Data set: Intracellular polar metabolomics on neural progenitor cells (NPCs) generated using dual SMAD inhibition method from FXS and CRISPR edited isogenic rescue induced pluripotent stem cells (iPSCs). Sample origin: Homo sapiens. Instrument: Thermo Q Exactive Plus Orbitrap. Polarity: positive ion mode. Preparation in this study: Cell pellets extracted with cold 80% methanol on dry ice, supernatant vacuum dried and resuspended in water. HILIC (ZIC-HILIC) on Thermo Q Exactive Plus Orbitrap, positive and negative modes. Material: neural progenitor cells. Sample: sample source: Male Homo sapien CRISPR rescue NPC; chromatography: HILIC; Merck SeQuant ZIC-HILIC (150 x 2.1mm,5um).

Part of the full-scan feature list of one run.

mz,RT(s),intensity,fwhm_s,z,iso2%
79.659,128,8.7e5,7,-,-
82.105,128,8.5e5,6,-,-
434.758,128,8.4e5,13,2,-
572.021,130,7.2e6,18,3,-
586.362,130,7.0e6,18,3,-
780.457,130,5.6e6,11,1,-
736.431,130,5.3e6,11,1,-
824.483,130,5.2e6,11,1,-
399.246,130,4.1e6,13,2,-
868.509,130,4.0e6,13,1,-
892.538,130,3.0e6,14,2,-
912.536,130,2.7e6,13,1,-
871.528,130,2.5e6,14,1,14
652.410,130,1.9e6,13,1,-
784.485,130,1.8e6,16,1,-
956.562,130,1.6e6,13,1,-
496.339,130,1.3e6,10,1,-
390.732,130,1.1e6,13,2,-
84.551,130,9.3e5,7,-,-
615.712,131,4.0e6,16,3,-
692.405,131,3.5e6,11,1,-
914.550,131,1.6e6,14,2,-
377.232,131,1.3e6,11,-,-
631.057,131,1.3e6,17,-,-
608.385,131,1.2e6,10,-,-
468.959,131,8.6e5,14,3,-
729.935,131,8.6e5,6,-,-
936.565,131,8.4e5,13,2,-
782.473,133,2.1e7,16,2,-
826.499,133,1.2e7,14,2,-
542.336,133,9.5e6,18,3,-
557.011,133,9.2e6,17,3,-
527.660,133,8.3e6,18,3,-
848.512,133,7.5e6,14,2,-
512.985,133,6.2e6,17,3,-
601.037,133,4.2e6,18,3,-
498.309,133,3.3e6,17,3,-
630.722,133,2.3e6,16,-,-
648.379,133,2.0e6,13,1,-
828.004,133,1.6e6,14,2,-
564.359,133,1.0e6,7,-,-
536.660,133,1.0e6,20,3,-
694.421,134,4.2e7,16,2,-
672.408,134,4.2e7,16,2,-
650.395,134,4.1e7,17,2,-
716.434,134,3.9e7,16,2,-
628.382,134,3.6e7,16,2,-
738.447,134,3.6e7,14,2,-
760.460,134,3.0e7,14,2,-
804.486,134,1.5e7,16,2,-
571.686,134,7.7e6,18,-,-
870.525,134,4.5e6,14,2,-
77.158,134,2.2e6,14,-,-
74.712,134,2.1e6,16,-,-
72.266,134,2.1e6,16,-,-
483.634,134,2.0e6,16,3,-
82.049,134,1.7e6,14,-,-
77.213,134,1.5e6,13,-,-
619.869,134,1.5e6,9,2,-
74.767,134,1.4e6,13,-,-
84.495,134,1.4e6,14,-,-
575.842,134,1.3e6,13,-,-
604.353,134,1.1e6,13,1,-
685.907,134,1.1e6,17,2,-
86.941,134,9.8e5,11,-,-
663.894,134,9.3e5,16,2,-
270.191,134,8.4e5,9,-,-
606.369,136,2.9e7,16,2,-
827.502,136,4.6e6,16,-,-
79.603,136,2.1e6,14,-,-
79.659,136,1.5e6,13,-,-
72.321,136,1.3e6,11,-,-
641.881,136,1.2e6,16,2,-
82.105,136,1.1e6,13,-,-
84.551,136,1.0e6,11,-,-
253.164,136,1.0e6,10,-,-
584.356,137,2.2e7,14,2,-
562.343,137,1.5e7,14,2,-
209.138,137,1.1e7,10,1,-
540.330,137,9.7e6,16,2,-
498.978,137,1.3e6,16,-,-
226.165,137,1.1e6,10,-,-
507.309,137,9.9e5,18,3,-
518.317,138,5.6e6,14,2,-
452.277,138,9.1e5,11,2,-
531.815,138,9.1e5,11,2,-
553.829,138,8.7e5,13,2,-
496.303,140,3.0e6,13,2,-
597.855,140,1.1e6,17,-,-
165.112,141,7.4e6,7,1,-
474.290,141,1.5e6,14,2,-
753.793,141,9.6e5,9,3,-
302.196,144,1.1e6,7,-,-
813.683,144,9.7e5,36,1,-
239.148,146,1.1e6,7,-,-
88.076,147,3.0e6,9,-,-
125.071,151,2.2e6,13,-,-
195.123,151,1.2e6,16,1,-
360.362,153,2.0e7,23,1,4
118.086,153,1.1e7,21,-,-
114.091,154,8.2e6,11,1,-
88.076,157,4.0e6,10,-,-
124.087,158,2.7e6,30,-,-
125.071,160,2.2e6,6,-,-
88.076,164,4.3e6,13,-,-
104.071,164,1.6e6,43,-,-
332.331,165,1.2e8,23,1,3
122.081,165,9.4e6,24,-,-
432.280,165,8.4e5,88,-,-
118.086,167,1.0e7,20,-,-
104.107,167,5.9e6,26,-,-
127.123,167,1.6e6,21,-,-
105.102,168,2.6e6,26,-,-
304.299,178,5.6e7,26,1,-
122.081,183,9.1e6,17,-,-
104.107,183,5.3e6,16,-,-
127.123,183,2.0e6,36,-,-
306.306,183,1.4e6,23,-,-
126.055,184,2.1e6,16,-,-
388.253,184,1.1e6,77,-,-
202.180,184,9.4e5,23,1,-
88.076,188,4.4e6,19,-,-
104.071,190,1.7e6,144,-,-
123.055,192,1.3e7,21,1,-
126.055,192,2.3e6,10,-,-
91.055,197,8.5e5,53,-,-
122.081,201,9.9e6,37,-,-
148.043,201,8.7e5,19,-,-
344.227,202,1.1e6,111,1,-
365.157,202,9.0e5,87,1,-
409.183,202,8.7e5,77,-,-
178.123,204,3.6e7,50,1,-
88.076,210,4.8e6,21,-,-
126.055,211,1.9e6,10,-,-
246.170,211,1.8e6,27,1,-
88.076,214,4.8e6,19,-,-
276.195,214,1.1e6,187,-,-
127.123,217,1.7e6,10,-,-
121.040,218,9.6e5,19,-,-
90.092,221,1.1e6,95,-,-
134.060,222,1.0e6,6,-,-
170.081,224,3.9e7,14,1,1
152.071,224,6.1e6,16,1,-
239.149,224,1.4e6,110,-,-
271.074,225,6.5e6,20,1,4
168.069,225,3.3e6,96,-,-
283.175,225,1.1e6,104,-,-
150.055,231,1.3e6,16,1,-
168.065,231,1.1e6,16,1,13
130.159,232,1.1e6,175,-,-
126.055,234,2.5e6,19,-,-
127.123,237,2.7e6,27,1,-
232.154,238,1.9e7,24,1,1
206.025,238,1.1e6,114,-,-
144.982,240,9.2e5,73,-,-
150.112,241,3.0e6,16,1,-
125.071,254,2.4e6,71,-,-
72.081,254,8.8e5,73,-,-
105.103,255,3.5e6,93,-,-
159.149,257,9.1e5,13,-,-
126.055,258,2.6e6,10,-,-
134.027,258,1.9e6,13,1,6
123.055,264,4.4e6,7,-,-
138.103,264,1.2e6,83,-,-
113.108,265,2.8e6,83,-,-
258.074,265,1.5e6,18,1,8
222.122,265,1.4e6,23,1,-
220.107,265,1.0e6,23,-,-
104.107,267,1.3e7,137,1,-
127.123,267,2.4e6,41,-,-
156.042,267,1.4e6,85,-,-
220.118,270,1.6e8,21,1,-
242.100,270,1.9e7,21,1,-
184.097,270,2.7e6,23,-,-
90.055,270,1.8e6,18,-,-
245.095,270,9.9e5,20,1,-
202.107,271,9.3e6,23,1,-
114.066,271,1.3e6,63,-,-
220.127,272,8.5e5,20,-,-
74.097,274,3.4e6,114,-,-
88.076,277,5.1e6,48,-,-
137.046,278,3.1e6,20,1,-
114.066,278,2.7e6,11,1,-
90.092,278,1.4e6,58,-,-
88.076,284,5.8e6,10,-,-
218.139,285,2.4e6,19,1,-
234.077,287,1.3e6,100,1,-
86.060,287,8.5e5,26,-,-
140.118,288,1.1e6,118,1,-
166.086,289,2.1e7,13,1,-
103.055,289,1.4e6,13,1,-
120.081,291,2.0e7,13,1,1
110.060,291,1.1e6,23,-,-
88.076,292,7.8e6,6,1,-
123.055,295,5.0e6,31,-,-
126.055,295,4.7e6,44,-,-
113.108,295,4.1e6,36,-,-
96.045,295,2.2e6,6,-,-
138.102,299,1.4e6,43,-,-
127.123,301,1.9e6,31,-,-
95.061,302,1.1e6,77,-,-
112.051,308,9.4e6,17,1,8
72.081,308,1.5e6,56,-,-
118.086,311,2.5e7,107,-,-
113.108,311,3.6e6,7,-,-
115.087,311,1.2e6,108,-,-
122.081,312,9.0e6,104,-,-
86.097,312,4.2e6,7,-,-
171.113,312,3.9e6,188,-,-
105.103,314,5.0e6,61,-,-
140.118,318,1.1e6,23,-,-
141.102,318,9.0e5,64,-,-
127.087,318,8.5e5,14,-,-
132.102,319,1.7e7,13,1,-
86.097,319,8.3e6,13,-,-
126.055,319,3.4e6,30,-,-
104.118,319,1.2e6,46,-,-
74.097,321,5.0e6,47,1,-
113.108,321,4.5e6,9,1,-
149.071,321,2.5e6,72,-,-
123.055,322,4.8e6,24,-,-
194.102,324,1.9e6,185,-,-
250.051,324,1.6e6,75,-,-
342.217,324,1.3e6,13,-,-
360.179,325,3.9e6,13,-,-
219.097,325,9.8e5,16,-,-
162.076,325,9.3e5,17,-,-
198.087,328,2.0e7,16,1,2
118.086,329,2.7e7,10,-,-
332.331,329,1.2e7,6,1,-
261.088,329,8.8e6,40,-,-
304.299,329,7.7e6,6,-,-
124.087,329,5.4e6,147,-,-
123.055,329,4.4e6,24,-,-
144.982,329,4.1e6,6,-,-
125.071,329,4.1e6,61,-,-
737.285,329,4.0e6,30,-,-
450.193,329,2.5e6,27,1,-
360.362,329,1.8e6,8,-,-
110.071,329,1.6e6,16,-,-
760.583,329,1.4e6,4,-,-
327.206,329,1.1e6,13,-,-
204.123,332,2.5e7,18,1,-
515.160,332,3.5e6,28,1,14
239.086,332,1.9e6,16,-,-
753.256,332,8.9e5,30,-,-
239.118,334,8.1e6,17,-,-
239.137,334,1.2e6,21,-,-
240.104,335,6.3e6,17,-,-
88.076,335,1.8e6,8,-,-
239.106,336,1.1e9,17,1,4
477.204,336,2.2e8,17,1,8
715.302,336,9.3e6,14,1,16
74.097,336,3.6e6,6,-,-
953.401,336,1.9e6,16,1,29
99.091,336,1.0e6,18,-,-
132.102,338,1.0e7,13,-,-
86.097,338,7.6e6,7,1,-
370.200,338,1.9e6,14,-,-
239.096,339,5.4e6,16,-,-
150.058,339,1.2e6,7,-,-
239.064,339,9.9e5,16,-,-
239.226,341,1.0e6,10,-,-
284.163,342,6.3e6,27,-,-
131.118,342,1.9e6,77,-,-
110.060,342,1.2e6,33,-,-
86.097,343,7.0e6,10,1,-
88.076,343,2.8e6,6,-,-
133.032,346,2.2e6,8,1,7
975.383,346,1.2e6,27,1,-
150.058,348,6.2e6,14,1,-
499.186,348,5.5e6,33,1,9
147.113,348,1.3e6,14,-,-
738.288,348,1.2e6,30,-,-
118.086,349,4.1e7,63,1,1
277.061,349,1.1e7,33,1,8
343.200,349,5.3e6,16,1,4
342.217,349,1.6e6,11,1,-
130.159,349,1.4e6,17,1,-
205.097,349,1.1e6,17,-,-
327.206,349,9.5e5,14,-,-
188.070,350,1.7e6,16,1,-
105.103,352,4.9e6,9,-,-
203.139,352,1.8e6,13,1,-
138.102,355,2.1e6,16,-,-
147.113,355,1.8e6,43,1,-
129.102,355,9.9e5,24,-,-
126.055,356,3.3e6,11,-,-
140.118,356,1.3e6,14,-,-
139.050,359,2.2e6,14,1,-
332.331,360,1.2e6,27,1,-
104.107,362,8.6e6,57,-,-
127.087,362,1.1e6,27,-,-
113.108,363,6.3e6,37,-,-
126.055,363,3.8e6,6,-,-
131.118,363,2.9e6,16,1,-
145.133,363,1.6e6,23,1,-
112.051,363,1.6e6,16,1,-
96.045,363,1.5e6,31,-,-
90.092,363,1.4e6,34,1,-
74.097,365,6.4e6,37,-,-
138.103,365,2.3e6,14,-,-
140.118,365,1.4e6,13,-,-
115.087,365,1.2e6,77,1,-
95.061,365,1.2e6,40,-,-
111.092,365,1.0e6,34,-,-
126.103,365,9.9e5,30,-,-
144.982,366,1.0e6,85,-,-
114.066,366,1.0e6,66,-,-
115.123,366,9.7e5,101,-,-
88.076,370,7.7e6,27,-,-
282.119,370,1.0e6,19,1,-
162.112,372,2.7e6,17,1,-
131.118,372,2.5e6,10,-,-
126.055,373,3.6e6,10,-,-
72.081,378,3.1e6,30,-,-
138.103,378,3.0e6,10,-,-
123.040,378,1.5e6,38,-,-
131.118,379,1.8e6,9,-,-
88.076,380,8.2e6,9,-,-
74.097,380,6.3e6,19,-,-
127.050,382,3.3e6,16,1,-
90.092,382,2.1e6,19,-,-
189.123,383,2.3e7,14,1,1
126.055,383,2.8e6,13,-,-
104.119,383,2.0e6,36,-,-
123.040,383,1.6e6,19,-,-
81.045,383,1.1e6,16,-,-
72.081,385,8.3e6,7,-,-
87.092,385,1.3e6,40,-,-
126.103,385,1.1e6,10,-,-
166.072,386,1.3e6,14,-,-
88.076,388,8.4e6,24,-,-
104.118,388,2.2e6,20,-,-
72.081,389,8.9e6,9,1,-
138.103,389,3.4e6,10,-,-
104.071,389,1.6e6,68,1,-
127.087,389,1.2e6,16,-,-
130.159,389,1.1e6,37,-,-
119.090,390,2.0e6,37,-,-
122.081,393,8.7e6,50,-,-
90.092,393,1.2e6,7,1,-
126.055,395,2.8e6,10,-,-
95.061,395,1.1e6,14,-,-
141.102,395,1.0e6,104,-,-
126.103,396,1.2e6,43,1,-
127.087,399,1.2e6,14,-,-
117.068,399,8.3e5,7,-,-
70.066,400,1.4e7,10,1,-
116.071,402,2.6e8,14,1,-
70.066,403,1.6e7,13,1,-
156.042,403,1.5e6,68,-,-
198.089,405,6.7e6,11,1,-
138.102,405,3.7e6,26,-,-
250.051,405,2.4e6,67,-,-
234.077,405,2.3e6,23,1,-
116.066,405,1.7e6,11,-,-
182.081,407,7.4e6,16,1,-
136.076,407,2.4e6,16,1,-
165.054,409,2.1e6,16,1,-
123.044,409,9.4e5,16,-,-
104.118,410,2.5e6,13,1,-
87.092,410,1.6e6,46,-,-
95.061,410,9.9e5,23,-,-
118.123,412,1.7e6,16,1,-
72.081,415,1.9e6,44,-,-
122.081,416,1.1e7,31,1,-
104.071,416,1.6e6,9,-,-
113.108,419,3.7e6,23,-,-
224.128,419,1.9e6,171,1,-
125.071,419,1.8e6,14,-,-
194.117,419,1.3e6,147,-,-
88.076,420,9.2e6,10,-,-
126.055,420,2.8e6,27,-,-
123.040,420,2.0e6,27,1,-
140.118,420,1.9e6,57,-,-
111.092,420,1.0e6,54,-,-
104.118,423,2.4e6,20,-,-
105.103,425,8.1e6,87,-,-
87.044,425,7.8e6,10,1,-
162.112,427,7.7e7,14,1,1
127.087,427,1.2e6,24,-,-
146.117,429,8.3e7,19,1,-
95.061,429,8.6e5,10,1,-
147.121,430,6.3e6,19,1,-
140.118,430,1.9e6,21,-,-
88.112,430,1.3e6,7,-,-
130.159,430,9.4e5,26,-,-
113.107,432,4.5e6,26,-,-
303.137,432,2.3e6,13,1,5
126.103,432,1.1e6,10,-,-
198.089,433,2.7e6,11,1,-
129.102,433,1.6e6,90,-,-
147.022,433,1.1e6,9,-,-
74.097,435,6.4e6,70,-,-
124.087,435,2.6e6,118,-,-
138.102,435,2.6e6,19,-,-
125.071,435,1.9e6,17,-,-
88.112,435,1.5e6,10,1,-
95.061,435,9.6e5,11,-,-
